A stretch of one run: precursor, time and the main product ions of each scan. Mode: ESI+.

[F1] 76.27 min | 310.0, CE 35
+++ (above 33% of base peak):
281.8 309.8
++ (8-33%):
243.9 245.9 267.8
+ (below 8%):
201.8 203.8 208.0 247.0 292.1

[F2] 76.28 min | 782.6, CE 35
+++ (above 33% of base peak):
502.9 520.2 521.2 600.5 724.1
++ (8-33%):
379.2 536.8 610.7 701.9 734.2

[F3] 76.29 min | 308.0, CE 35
+++ (above 33% of base peak):
243.9 279.9 307.9
++ (8-33%):
201.8 265.8
+ (below 8%):
207.9 209.0 245.0 281.1 290.0

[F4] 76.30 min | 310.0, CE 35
+++ (above 33% of base peak):
281.8 309.9
++ (8-33%):
244.0 245.9 267.8
+ (below 8%):
201.9 203.9 208.0 245.2 247.0

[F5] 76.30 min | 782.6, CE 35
+++ (above 33% of base peak):
502.3 520.3 599.4 723.4 773.3
++ (8-33%):
464.2 529.1 594.0 763.9 764.7

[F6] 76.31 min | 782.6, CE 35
+++ (above 33% of base peak):
502.1 503.3 520.1 521.2 553.7 724.2
++ (8-33%):
537.5 570.0 733.3 753.6

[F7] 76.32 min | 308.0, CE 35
+++ (above 33% of base peak):
243.9 279.9 307.9
++ (8-33%):
201.9 265.9
+ (below 8%):
208.0 208.9 245.0 281.0 290.0

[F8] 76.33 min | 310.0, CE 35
+++ (above 33% of base peak):
281.9 309.9
++ (8-33%):
243.9 245.9 267.9
+ (below 8%):
201.8 203.9 207.9 247.0 292.0

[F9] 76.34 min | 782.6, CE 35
+++ (above 33% of base peak):
502.2 723.3
++ (8-33%):
520.4 708.4 764.7
+ (below 8%):
370.2 424.5 452.4 599.3 763.7

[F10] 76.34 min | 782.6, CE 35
+++ (above 33% of base peak):
502.3 503.4 520.3 724.4
++ (8-33%):
306.9 387.5 521.4 537.3 701.0 740.0

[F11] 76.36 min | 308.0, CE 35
+++ (above 33% of base peak):
243.9 279.9 307.8
++ (8-33%):
201.9 265.9
+ (below 8%):
174.9 208.0 209.0 245.0 290.0

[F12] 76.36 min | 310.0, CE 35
+++ (above 33% of base peak):
281.9 310.0
++ (8-33%):
244.0 246.0 267.9
+ (below 8%):
201.9 203.9 245.2 246.9 292.0

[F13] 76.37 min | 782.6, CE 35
+++ (above 33% of base peak):
409.0 501.9 503.3 521.3 593.5 652.4 724.2 774.1
++ (8-33%):
651.8 725.4

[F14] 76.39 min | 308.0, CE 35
+++ (above 33% of base peak):
243.9 279.9 307.9
++ (8-33%):
201.8 265.8
+ (below 8%):
208.0 208.9 244.9 280.9 290.1

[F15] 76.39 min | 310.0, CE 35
+++ (above 33% of base peak):
281.9 309.9
++ (8-33%):
244.0 246.0 267.8
+ (below 8%):
201.9 203.9 245.2 247.0 292.1

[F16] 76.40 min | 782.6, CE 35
+++ (above 33% of base peak):
502.2 520.3 723.1
++ (8-33%):
443.2 599.5 635.7 685.4 751.7 774.1
+ (below 8%):
747.4

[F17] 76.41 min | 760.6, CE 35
+++ (above 33% of base peak):
547.1
++ (8-33%):
743.3
+ (below 8%):
309.1 353.1 459.1 496.3 503.0 504.2 724.4 742.6

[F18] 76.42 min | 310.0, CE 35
+++ (above 33% of base peak):
281.8 309.8
++ (8-33%):
243.9 245.9 267.8
+ (below 8%):
201.9 203.9 208.0 209.0 247.0

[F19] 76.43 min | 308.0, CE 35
+++ (above 33% of base peak):
243.9 279.9 307.9
++ (8-33%):
201.8 265.8
+ (below 8%):
174.8 208.0 209.0 244.9 290.0

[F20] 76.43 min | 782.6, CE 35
+++ (above 33% of base peak):
502.2 520.2 723.4
++ (8-33%):
285.1 599.4 707.8 708.5 774.0
+ (below 8%):
537.8 759.3

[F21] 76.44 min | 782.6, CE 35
+++ (above 33% of base peak):
502.6 503.5 724.3
++ (8-33%):
285.1 520.3 521.2 631.3 750.9 763.3 765.1

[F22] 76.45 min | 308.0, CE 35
+++ (above 33% of base peak):
243.9 279.9 307.9
++ (8-33%):
201.8 265.8
+ (below 8%):
207.9 209.0 245.0 280.9 290.1

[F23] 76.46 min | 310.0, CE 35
+++ (above 33% of base peak):
281.9 309.9
++ (8-33%):
243.9 245.9 267.8
+ (below 8%):
201.9 203.9 208.9 247.0 291.9

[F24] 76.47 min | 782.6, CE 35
+++ (above 33% of base peak):
502.3 520.2 723.2
++ (8-33%):
365.0 651.7 661.4 707.9 708.5 738.7 782.5

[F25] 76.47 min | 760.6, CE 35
+++ (above 33% of base peak):
547.2
++ (8-33%):
742.7
+ (below 8%):
265.2 309.1 371.2 459.1 496.4 504.2 717.4 743.3

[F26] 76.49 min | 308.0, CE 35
+++ (above 33% of base peak):
243.9 279.9 307.9
++ (8-33%):
201.8 265.9
+ (below 8%):
174.8 207.9 209.0 245.0 290.0

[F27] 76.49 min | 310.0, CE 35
+++ (above 33% of base peak):
281.9 309.9
++ (8-33%):
244.0 246.0 267.8
+ (below 8%):
201.8 203.8 245.0 247.1 292.1

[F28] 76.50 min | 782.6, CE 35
+++ (above 33% of base peak):
502.4 520.4 723.5
++ (8-33%):
599.3 622.3 722.8 737.7 773.3
+ (below 8%):
401.3 556.4

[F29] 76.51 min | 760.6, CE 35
+++ (above 33% of base peak):
547.1
++ (8-33%):
743.3
+ (below 8%):
352.7 496.0 503.1 504.2 547.7 643.7 717.5 742.4

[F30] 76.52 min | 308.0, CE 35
+++ (above 33% of base peak):
243.9 279.9 307.9
++ (8-33%):
201.8 265.8
+ (below 8%):
174.8 207.9 209.0 245.0 290.0

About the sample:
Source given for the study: Solanum lycopersicum
Instrument: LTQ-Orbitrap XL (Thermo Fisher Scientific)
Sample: isolate: KTP001; organism: Solanum lycopersicum; dev stage: stage 1 fruit; tissue: fruit
Study: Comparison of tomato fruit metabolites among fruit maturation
